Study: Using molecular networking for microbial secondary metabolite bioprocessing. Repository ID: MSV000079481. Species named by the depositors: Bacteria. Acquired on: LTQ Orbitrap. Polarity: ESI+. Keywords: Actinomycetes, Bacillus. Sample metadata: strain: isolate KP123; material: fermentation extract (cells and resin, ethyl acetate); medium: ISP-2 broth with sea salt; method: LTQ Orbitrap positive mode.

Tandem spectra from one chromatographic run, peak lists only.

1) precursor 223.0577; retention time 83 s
      m/z INTENSITY
-------------------
  131.002        17
  149.012        25
  149.023        39
  160.976        11
  177.007        64
  177.054       100
  184.969        29
  195.017        18
  199.211         7
  204.001         6
  204.085        37
  204.170         7
  207.984         5
  218.032         5

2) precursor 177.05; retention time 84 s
      m/z INTENSITY
-------------------
  131.002        13
  149.012        18
  149.023       100
  169.983         5

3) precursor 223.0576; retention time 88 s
      m/z INTENSITY
-------------------
  131.001        13
  149.012        14
  149.023        36
  160.976         9
  177.007        78
  177.054       100
  184.969        45
  194.060         7
  195.017        21
  195.056         7
  204.001         7
  204.085        30
  204.170         6
  207.985        11

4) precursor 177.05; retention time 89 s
      m/z INTENSITY
-------------------
  131.001        19
  149.012        22
  149.023       100
  172.027         6

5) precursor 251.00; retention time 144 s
      m/z INTENSITY
-------------------
   98.984        76
  174.992       100
  204.071        16

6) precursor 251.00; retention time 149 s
      m/z INTENSITY
-------------------
   98.984        75
  174.992       100
  204.070        16

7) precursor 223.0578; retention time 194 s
      m/z INTENSITY
-------------------
  149.023        39
  160.976        13
  177.007        14
  177.054       100
  178.122        15
  181.903         4
  184.969        11
  203.987         5
  204.071        29
  204.155         4

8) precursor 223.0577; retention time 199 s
      m/z INTENSITY
-------------------
  149.023        41
  160.976        10
  177.007        11
  177.054       100
  178.122        13
  181.903         4
  184.969        10
  204.071        28
  204.156         5

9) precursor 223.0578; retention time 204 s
      m/z INTENSITY
-------------------
  149.023        38
  160.976        11
  177.007        10
  177.054       100
  178.122        11
  184.969         8
  204.071        27
  204.157         5

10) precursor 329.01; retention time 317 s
      m/z INTENSITY
-------------------
   98.984        14
  174.992        31
  176.989        15
  204.075         8
  251.000        53
  252.003         7
  252.997       100
  273.818        10

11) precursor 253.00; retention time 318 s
      m/z INTENSITY
-------------------
   98.984       100
  174.992        62
  175.995         4
  176.989        59
  199.244         4
  203.990         5
  204.075        28
  204.159         4

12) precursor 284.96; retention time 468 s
      m/z INTENSITY
-------------------
  125.000        14
  130.065         7
  160.976        15
  186.992        26
  204.072         5
  222.968       100
  267.112        40
  273.818         7

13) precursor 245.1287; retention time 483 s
      m/z INTENSITY
-------------------
   70.065         5
  120.081        73
  200.107         4
  204.076        12
  217.133       100
  218.137         6

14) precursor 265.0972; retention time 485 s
      m/z INTENSITY
-------------------
  204.072         5
  206.083        70
  207.085         5
  207.092        19
  219.091        11
  235.086        11
  247.086       100
  247.226         4
  248.089        15

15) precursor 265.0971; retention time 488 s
      m/z INTENSITY
-------------------
  204.075         5
  206.083        68
  207.084         5
  207.092        19
  219.091        10
  235.086        13
  247.086       100
  248.089        16

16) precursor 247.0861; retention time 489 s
      m/z INTENSITY
-------------------
  135.152         6
  144.996         7
  173.074         6
  182.858         6
  185.071        25
  193.932         6
  203.990         7
  204.064        14
  204.074        44
  204.092         6
  204.158        10
  213.066         8
  219.091       100
  220.094        12

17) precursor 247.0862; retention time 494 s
      m/z INTENSITY
-------------------
  185.071        31
  203.989         5
  204.073        33
  213.066        11
  219.091       100
  220.076         8
  220.094        11

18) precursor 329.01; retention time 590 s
      m/z INTENSITY
-------------------
   98.984        12
  174.992        32
  176.989        14
  204.070         9
  251.000        54
  252.003         7
  252.997       100
  273.818        11

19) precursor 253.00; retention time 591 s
      m/z INTENSITY
-------------------
   98.984       100
  107.929         5
  127.957         5
  174.992        60
  176.989        62
  177.980         5
  199.214         6
  203.983         7
  204.067        41
  204.151         6
  212.778         4
  244.945         4

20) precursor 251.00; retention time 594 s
      m/z INTENSITY
-------------------
   98.984        77
  174.992       100
  203.986         5
  204.071        23

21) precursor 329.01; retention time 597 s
      m/z INTENSITY
-------------------
   98.984        15
  174.992        30
  176.989        15
  204.069        10
  251.000        54
  252.003         8
  252.997       100
  273.818        13

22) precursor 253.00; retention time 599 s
      m/z INTENSITY
-------------------
   88.119         5
   98.984       100
  140.817         5
  142.077         5
  157.799         4
  174.992        63
  176.989        70
  199.205         8
  203.987         7
  204.071        41
  204.155         6
  235.947         5

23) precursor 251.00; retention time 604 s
      m/z INTENSITY
-------------------
   98.984        68
  174.992       100
  203.985         4
  204.070        22

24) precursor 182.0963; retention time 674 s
      m/z INTENSITY
-------------------
  155.086         5
  165.070       100
  166.073         8
  167.073         7
  180.081        19
  182.096        14

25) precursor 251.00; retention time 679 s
      m/z INTENSITY
-------------------
   98.984        75
  174.992       100
  203.987         4
  204.072        22

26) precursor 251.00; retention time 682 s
      m/z INTENSITY
-------------------
   98.984        74
  174.992       100
  203.987         4
  204.071        20

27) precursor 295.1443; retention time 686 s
      m/z INTENSITY
-------------------
  120.081        43
  204.069        10
  250.123         7
  267.149       100
  268.152        13

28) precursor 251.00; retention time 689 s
      m/z INTENSITY
-------------------
   98.984        75
  174.992       100
  204.070        23
  204.155         6

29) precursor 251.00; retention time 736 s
      m/z INTENSITY
-------------------
   98.984        67
  174.992       100
  204.070        23
  204.156         4

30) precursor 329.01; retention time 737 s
      m/z INTENSITY
-------------------
   98.984        13
  174.992        31
  176.989        16
  204.072        11
  251.000        51
  252.003         7
  252.997       100
  273.818        15

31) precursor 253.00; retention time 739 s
      m/z INTENSITY
-------------------
   83.888         5
   92.025         6
   98.984       100
  112.984         5
  142.944         5
  148.876         5
  159.126         5
  166.899         5
  174.992        64
  176.989        61
  199.209         8
  203.984        11
  204.069        47
  204.154         9

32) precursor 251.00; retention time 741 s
      m/z INTENSITY
-------------------
   98.984        83
  174.992       100
  203.984         5
  204.069        25
  204.153         5

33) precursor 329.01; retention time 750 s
      m/z INTENSITY
-------------------
   98.984        13
  174.992        32
  176.989        18
  204.071        12
  251.000        57
  252.003         8
  252.997       100

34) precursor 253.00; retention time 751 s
      m/z INTENSITY
-------------------
   67.998         5
   96.981         5
   98.984       100
  104.090         5
  143.991         5
  174.992        71
  176.989        65
  177.119         5
  185.096         5
  199.204         5
  199.763         5
  203.985         7
  204.070        46
  204.154        11

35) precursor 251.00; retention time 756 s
      m/z INTENSITY
-------------------
   98.984        64
  174.992       100
  204.071        22
  204.155         4

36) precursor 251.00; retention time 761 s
      m/z INTENSITY
-------------------
   98.984        75
  174.992       100
  199.215         4
  204.071        23

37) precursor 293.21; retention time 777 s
      m/z INTENSITY
-------------------
  203.989         8
  204.073        35
  204.158         8
  252.139         5
  257.189         6
  265.931         5
  272.078         5
  272.087         6
  272.320         8
  272.714         5
  272.745         5
  273.818        13
  275.200       100
  284.078         8

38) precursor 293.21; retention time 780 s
      m/z INTENSITY
-------------------
   87.910         5
  119.105         5
  119.836         5
  146.818         5
  161.051         5
  199.224         6
  203.989         9
  204.075        43
  204.160        10
  252.143         5
  264.104         7
  273.818        57
  275.200       100
  284.079         8

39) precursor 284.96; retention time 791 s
      m/z INTENSITY
-------------------
  125.000        14
  160.977        14
  186.992        26
  204.078         7
  222.969       100
  239.085        31
  267.080         7

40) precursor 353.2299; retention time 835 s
      m/z INTENSITY
-------------------
  199.221         8
  203.994        11
  204.079        61
  204.163         9
  235.130        38
  252.140         8
  253.143         7
  264.104        10
  273.817        79
  284.078        12
  296.965         8
  329.324        12
  333.399         8
  335.218       100

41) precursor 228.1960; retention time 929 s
      m/z INTENSITY
-------------------
  175.148        67
  182.154         7
  193.158       100
  199.180         5
  204.080        17
  209.153         5
  209.164         7
  210.091         9
  210.185        32
  211.169        72

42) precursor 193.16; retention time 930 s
      m/z INTENSITY
-------------------
   54.055         4
   63.056         4
   84.927         5
   95.035         4
  108.862         4
  147.117         7
  152.827         6
  164.082         4
  171.929         5
  175.148       100
  189.115         4

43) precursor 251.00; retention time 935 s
      m/z INTENSITY
-------------------
   98.984        75
  174.992       100
  199.206         4
  203.991         5
  204.075        26

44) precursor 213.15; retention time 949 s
      m/z INTENSITY
-------------------
  125.986        19
  143.997         8
  149.133        11
  159.117         5
  167.014         4
  177.128        10
  184.153         4
  195.138       100
  204.077        20
  213.148         5

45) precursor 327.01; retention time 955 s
      m/z INTENSITY
-------------------
   98.984         8
  174.992        27
  204.081         9
  251.000       100
  273.818        10

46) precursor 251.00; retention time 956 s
      m/z INTENSITY
-------------------
   98.984        73
  174.992       100
  199.212         7
  203.998         6
  204.083        30
  204.168         6
  212.128         4

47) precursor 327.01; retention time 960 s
      m/z INTENSITY
-------------------
   98.984         8
  174.992        31
  204.079         8
  251.000       100
  273.818        12

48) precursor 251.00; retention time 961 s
      m/z INTENSITY
-------------------
   98.984        69
  174.992       100
  204.080        29
  204.166         6

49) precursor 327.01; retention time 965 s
      m/z INTENSITY
-------------------
   98.984         7
  174.992        30
  204.082         9
  251.000       100
  273.818        11

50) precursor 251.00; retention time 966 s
      m/z INTENSITY
-------------------
   98.984        71
  174.992       100
  203.996         6
  204.081        30
  204.166         5

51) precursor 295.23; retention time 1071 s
      m/z INTENSITY
-------------------
  204.083        18
  241.195         6
  259.206        13
  273.818        21
  277.216       100

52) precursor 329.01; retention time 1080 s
      m/z INTENSITY
-------------------
   98.984        15
  174.992        34
  176.989        17
  251.000        53
  252.003         7
  252.997       100
  273.818         5

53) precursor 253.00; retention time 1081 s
      m/z INTENSITY
-------------------
   98.984       100
  174.992        60
  175.995         4
  176.989        66
  204.081        16

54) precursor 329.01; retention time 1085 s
      m/z INTENSITY
-------------------
   98.984        14
  174.992        34
  176.989        17
  204.079         4
  251.000        52
  252.003         7
  252.997       100
  273.818         5

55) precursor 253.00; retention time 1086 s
      m/z INTENSITY
-------------------
   98.984       100
  174.992        63
  175.995         5
  176.989        62
  204.080        17

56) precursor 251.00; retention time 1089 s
      m/z INTENSITY
-------------------
   98.984        76
  174.992       100
  204.079        11

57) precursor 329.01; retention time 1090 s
      m/z INTENSITY
-------------------
   98.984        16
  174.992        35
  176.989        17
  204.081         5
  251.000        57
  252.003         7
  252.997       100
  273.818         7

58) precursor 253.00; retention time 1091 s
      m/z INTENSITY
-------------------
   98.984       100
  174.992        75
  175.995         5
  176.989        67
  199.214         4
  204.079        24

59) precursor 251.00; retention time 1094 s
      m/z INTENSITY
-------------------
   98.984        78
  174.992       100
  204.080        13

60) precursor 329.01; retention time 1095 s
      m/z INTENSITY
-------------------
   98.984        14
  174.992        33
  176.989        16
  204.079         6
  251.000        54
  252.003         8
  252.997       100
  273.818         8

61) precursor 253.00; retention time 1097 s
      m/z INTENSITY
-------------------
   98.984       100
  174.992        62
  176.989        62
  204.080        27
  204.164         4

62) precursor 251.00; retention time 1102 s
      m/z INTENSITY
-------------------
   98.984        76
  174.992       100
  203.997         4
  204.081        18

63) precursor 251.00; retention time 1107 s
      m/z INTENSITY
-------------------
   98.984        79
  174.992       100
  203.997         4
  204.082        19

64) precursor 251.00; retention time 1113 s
      m/z INTENSITY
-------------------
   98.984        78
  174.992       100
  204.081        22
  204.166         4

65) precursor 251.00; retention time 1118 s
      m/z INTENSITY
-------------------
   98.984        80
  174.992       100
  203.994         5
  204.079        23
  204.164         5

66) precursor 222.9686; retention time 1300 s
      m/z INTENSITY
-------------------
   98.984        12
  125.000        17
  160.976       100
  204.084        22

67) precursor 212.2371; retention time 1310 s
      m/z INTENSITY
-------------------
   55.038         5
   56.903         5
   85.865         5
   99.015         6
  112.062         5
  127.112         5
  142.821         6
  171.857         5
  177.024         5
  190.816         6
  203.996        11
  204.081        51
  204.165         9
  212.237       100

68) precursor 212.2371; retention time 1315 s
      m/z INTENSITY
-------------------
   63.982         5
   85.044         5
   86.912         7
   92.970         5
  108.012         6
  121.971         5
  136.066         5
  136.891         5
  157.872         8
  199.233         6
  204.081        50
  204.106         5
  212.237       100

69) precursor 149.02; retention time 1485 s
      m/z INTENSITY
-------------------
   51.080         6
   55.041         6
   57.066         5
   59.943         6
   65.998         7
   70.905         6
   89.023         5
   98.921         6
  121.028        27
  130.060         6
  131.880         6
  136.070         7
  142.011         6
  149.023       100

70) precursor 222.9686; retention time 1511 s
      m/z INTENSITY
-------------------
   98.984        15
  125.000        16
  160.976       100
  203.999         5
  204.083        26
  204.168         6

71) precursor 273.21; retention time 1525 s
      m/z INTENSITY
-------------------
  185.117         9
  203.128        26
  217.143        56
  259.190       100

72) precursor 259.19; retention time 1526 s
      m/z INTENSITY
-------------------
   89.035         2
  185.117        14
  194.103         2
  199.220         3
  203.128        35
  203.997         2
  204.082        16
  204.167         3
  252.137         3
  259.190       100

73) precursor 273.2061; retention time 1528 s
      m/z INTENSITY
-------------------
  185.117         9
  203.127        25
  217.143        55
  259.190       100

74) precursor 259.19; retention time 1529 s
      m/z INTENSITY
-------------------
  102.933         2
  122.163         2
  160.908         2
  185.117        12
  199.227         2
  203.128        31
  203.997         3
  204.082        17
  204.167         3
  221.186         2
  223.125         2
  259.190       100

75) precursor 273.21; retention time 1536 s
      m/z INTENSITY
-------------------
  185.117        10
  203.128        26
  204.083         7
  217.143        54
  259.190       100

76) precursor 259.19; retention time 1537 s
      m/z INTENSITY
-------------------
   60.979         4
   76.974         4
  185.117        10
  199.223         5
  202.763         4
  203.128        35
  203.997         5
  204.082        34
  204.167         8
  225.812         4
  233.792         5
  240.231         4
  252.142         5
  259.190       100

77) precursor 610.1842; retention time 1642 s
      m/z INTENSITY
-------------------
  204.086        10
  273.818        13
  285.010         7
  299.062         7
  355.070       100
  356.070        21

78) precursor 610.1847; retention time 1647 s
      m/z INTENSITY
-------------------
  204.083         9
  239.095         4
  273.818        11
  285.010         7
  299.062         7
  355.070       100
  356.070        22
  371.102         5

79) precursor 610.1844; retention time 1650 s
      m/z INTENSITY
-------------------
  204.084         9
  239.095         4
  273.818        12
  285.009         7
  299.062         5
  355.070       100
  356.070        20
  371.101         5

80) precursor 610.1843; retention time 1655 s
      m/z INTENSITY
-------------------
  204.084         9
  273.818        11
  285.009         8
  299.061         6
  355.069       100
  356.070        19

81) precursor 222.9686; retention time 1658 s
      m/z INTENSITY
-------------------
   81.029         4
   98.984        15
  125.000        14
  160.976       100
  204.001         6
  204.086        34
  204.170         6

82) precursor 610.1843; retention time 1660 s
      m/z INTENSITY
-------------------
  204.086         9
  273.819        11
  285.010         7
  299.062         6
  355.070       100
  356.071        23

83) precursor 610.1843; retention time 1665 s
      m/z INTENSITY
-------------------
  204.086         9
  273.820        11
  285.010         8
  299.062         7
  355.070       100
  356.070        19

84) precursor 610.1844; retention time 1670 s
      m/z INTENSITY
-------------------
  204.085         9
  239.095         4
  273.818        11
  285.010         6
  299.062         6
  355.070       100
  356.070        20
  371.102         4

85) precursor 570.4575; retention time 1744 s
      m/z INTENSITY
-------------------
  204.088        18
  273.818        20
  284.078         4
  371.228        26
  553.430       100
  554.434        16

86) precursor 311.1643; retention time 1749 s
      m/z INTENSITY
-------------------
  135.044        34
  161.096       100
  162.100         9
  177.055        27
  203.107        12
  204.087        19
  237.092         5
  255.102        21
  273.819        25

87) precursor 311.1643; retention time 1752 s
      m/z INTENSITY
-------------------
  135.044        32
  161.096       100
  162.099         8
  177.054        28
  203.106         7
  204.003         5
  204.087        25
  204.172         5
  237.091         7
  255.101        21
  272.005         5
  273.050         5
  273.817         8
  284.078         4

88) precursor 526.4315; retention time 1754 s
      m/z INTENSITY
-------------------
  204.087        17
  273.818        20
  327.201        18
  509.405       100

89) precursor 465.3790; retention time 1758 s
      m/z INTENSITY
-------------------
  199.222        10
  204.003         6
  204.088        40
  252.140        10
  264.104         8
  265.753         5
  271.263         9
  273.818        55
  283.175       100
  284.078        12
  315.290         7
  329.326         7
  405.857         5
  448.250         7

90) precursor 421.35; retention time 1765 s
      m/z INTENSITY
-------------------
  133.087         8
  204.004         9
  204.090        37
  204.173         6
  239.149       100
  252.146         7
  264.107         5
  265.953         5
  271.264         7
  273.819        48
  284.079        10
  320.077         5
  329.336         5
  329.343         5

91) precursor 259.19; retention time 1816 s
      m/z INTENSITY
-------------------
  185.117        13
  203.127        37
  204.005         2
  204.090        13
  241.179         2
  259.190       100
